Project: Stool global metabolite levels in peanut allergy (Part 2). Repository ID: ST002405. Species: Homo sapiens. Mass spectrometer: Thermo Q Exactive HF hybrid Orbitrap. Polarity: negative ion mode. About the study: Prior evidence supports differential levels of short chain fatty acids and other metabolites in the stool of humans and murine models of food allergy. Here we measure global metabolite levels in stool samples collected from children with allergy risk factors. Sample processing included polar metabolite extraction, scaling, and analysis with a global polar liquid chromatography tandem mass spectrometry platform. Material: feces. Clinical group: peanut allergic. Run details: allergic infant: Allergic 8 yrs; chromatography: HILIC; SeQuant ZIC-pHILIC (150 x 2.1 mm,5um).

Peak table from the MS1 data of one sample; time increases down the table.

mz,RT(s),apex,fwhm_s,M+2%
218.160,179,1.8e5,12,-
429.297,179,1.8e5,20,-
371.258,179,1.5e5,18,-
387.275,179,1.4e5,18,-
197.154,179,1.4e5,12,-
263.194,179,1.2e5,25,-
365.270,179,1.1e5,15,-
205.159,179,9.7e4,22,-
543.298,179,8.9e4,15,-
244.677,179,8.8e4,11,-
491.337,179,8.5e4,20,-
551.395,179,8.1e4,15,-
283.228,179,8.1e4,9,-
277.164,179,6.7e4,18,-
273.178,181,1.8e5,33,-
217.152,181,1.6e5,18,-
144.975,181,1.6e5,13,-
207.104,181,1.5e5,18,-
204.144,181,1.3e5,22,-
197.073,181,9.9e4,10,-
503.338,181,9.3e4,18,-
489.358,181,8.0e4,21,-
393.195,181,6.6e4,15,-
385.169,183,2.8e5,18,-
211.097,183,2.3e5,16,-
415.216,183,2.2e5,18,-
274.186,183,1.8e5,33,-
216.144,183,1.6e5,22,-
243.196,183,1.5e5,20,-
529.284,183,1.1e5,18,-
194.096,183,1.1e5,13,-
250.157,183,1.0e5,15,-
290.136,183,9.9e4,16,-
297.207,183,5.9e4,11,-
169.123,185,2.6e5,13,-
473.218,185,2.4e5,16,-
531.299,185,2.4e5,16,-
232.112,185,2.0e5,16,-
345.211,185,1.7e5,16,-
225.105,185,1.6e5,9,-
100.985,185,1.4e5,17,-
284.154,185,1.4e5,23,-
354.265,185,1.4e5,16,-
356.281,185,1.3e5,20,-
295.151,185,1.3e5,15,-
457.224,185,1.2e5,15,-
401.200,185,1.1e5,18,-
343.086,185,1.0e5,10,-
339.254,185,1.0e5,13,-
269.678,185,9.8e4,24,-
517.248,185,8.4e4,11,-
226.310,185,8.4e4,10,-
251.165,187,3.0e5,29,-
321.207,187,3.0e5,18,-
283.192,187,2.4e5,24,-
335.186,187,2.3e5,15,-
429.195,187,2.3e5,24,-
232.077,187,2.3e5,16,-
319.192,187,2.2e5,16,-
156.115,187,2.1e5,18,-
229.152,187,2.1e5,20,-
443.174,187,2.1e5,20,-
260.672,187,1.9e5,18,-
298.145,187,1.7e5,15,-
525.380,187,1.4e5,22,-
305.107,187,1.1e5,13,-
274.688,187,1.1e5,23,-
271.192,187,1.1e5,20,-
375.159,187,1.1e5,13,-
215.165,187,1.0e5,13,-
381.264,187,8.9e4,20,-
289.075,187,8.7e4,9,-
459.312,187,8.1e4,27,-
96.958,187,6.5e4,13,-
246.117,189,1.5e5,13,-
227.165,189,1.5e5,22,-
213.149,189,1.4e5,20,-
203.136,189,1.3e5,16,-
284.199,189,1.2e5,31,-
292.132,189,9.6e4,27,-
209.082,189,7.6e4,12,-
247.118,189,6.4e4,12,-
368.190,190,1.8e5,15,-
282.184,190,1.8e5,28,-
249.178,190,1.7e5,22,-
256.141,190,1.7e5,26,-
165.040,190,1.6e5,15,-
421.297,190,1.5e5,17,-
368.216,190,1.3e5,13,-
285.077,190,1.2e5,11,-
223.181,190,1.1e5,14,-
452.278,190,1.0e5,7,-
224.643,190,1.0e5,24,-
115.076,190,9.1e4,22,-
291.160,190,7.6e4,12,-
531.318,190,7.2e4,13,-
219.149,190,6.6e4,11,-
248.129,192,2.8e5,13,-
206.096,192,1.8e5,14,-
195.086,192,1.2e5,18,-
